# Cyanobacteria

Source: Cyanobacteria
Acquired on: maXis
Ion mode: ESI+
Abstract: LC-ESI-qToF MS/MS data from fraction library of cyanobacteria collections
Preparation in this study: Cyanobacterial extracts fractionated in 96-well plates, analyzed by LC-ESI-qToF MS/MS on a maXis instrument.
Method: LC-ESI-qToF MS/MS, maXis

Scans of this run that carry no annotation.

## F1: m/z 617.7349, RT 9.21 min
strong (>30%): 142.935 310.311 332.296 441.339 603.545 614.440 614.508 615.416 615.482
medium (5-30%): 133.089 151.149 241.202 266.285 293.059 335.245 407.427 427.152 442.347 443.446 473.389 551.259 584.891

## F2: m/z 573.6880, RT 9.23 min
strong (>30%): 109.104 137.132 163.048 182.993 258.220 263.241 336.335 349.184 375.203 405.329 410.360 417.298 468.276 508.801 536.848 546.141 560.435 567.533 569.374 570.856 571.056 571.425

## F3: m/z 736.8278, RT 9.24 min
strong (>30%): 111.079 156.109 177.063 184.074 190.118 196.058 233.221 284.205 297.174 459.247 470.296 475.382 494.557 500.386 534.255 552.387 563.350 571.484 703.394 733.592 734.502 734.559

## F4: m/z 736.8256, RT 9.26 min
strong (>30%): 133.082 169.102 221.132 267.074 291.235 308.235 313.275 396.099 397.336 427.320 444.850 456.360 474.374 482.379 494.556 503.330 551.333 601.503 614.500 655.516 675.463 734.446

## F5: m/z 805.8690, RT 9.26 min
strong (>30%): 101.022 143.162 232.183 262.935 332.191 385.174 497.307 549.259 561.438 566.267 667.379 693.411 758.521 802.533 803.494
medium (5-30%): 270.124 280.264 308.235 398.888 471.342 636.480 751.562

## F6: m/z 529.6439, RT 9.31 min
strong (>30%): 159.116 184.979 203.175 288.917 300.697 305.154 312.708 314.841 333.141 333.203 342.754 361.266 403.243 445.224 453.321 459.208 467.414 483.459 485.381 513.059 519.121 527.503

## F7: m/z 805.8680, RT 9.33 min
strong (>30%): 331.186 497.308 803.493
medium (5-30%): 127.039 162.102 239.235 313.269 341.260 450.822 491.182 498.311 499.316 549.270 569.319 622.514 644.448 649.366 693.411 707.433 785.570 802.175 804.366

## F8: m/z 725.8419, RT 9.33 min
strong (>30%): 311.258 313.274 339.291 470.281 497.317 523.329 549.483
medium (5-30%): 133.052 191.179 209.130 221.227 261.208 281.722 285.238 298.854 300.280 385.222 473.315 521.319 675.526 711.524 723.532

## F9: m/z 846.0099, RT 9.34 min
strong (>30%): 230.999 257.248 289.141 305.207 310.247 313.281 318.162 377.153 384.765 413.271 497.310 558.468 623.347 777.542 805.515 806.503 807.306 807.518 842.226 843.484 843.699 844.488

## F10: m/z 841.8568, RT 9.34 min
strong (>30%): 226.948 497.308 693.420 805.507 806.503 807.527 839.552
medium (5-30%): 186.099 195.145 230.993 305.165 305.214 343.323 386.199 476.837 548.273 549.286 639.240 713.941 733.447 775.531 837.550

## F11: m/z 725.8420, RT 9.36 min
strong (>30%): 311.260 313.272 469.281 549.489
medium (5-30%): 107.050 118.077 121.102 149.135 173.127 219.243 285.238 347.275 363.253 471.262 497.305 498.312 545.439 550.485 639.894 653.501 685.426 723.524

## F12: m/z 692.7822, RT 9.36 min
strong (>30%): 171.104 221.192 221.956 226.954 250.177 266.275 312.304 372.226 407.290 421.287 424.900 464.259 580.347 611.164 616.826 623.511 671.674 673.481 673.624 678.420 690.444 690.781
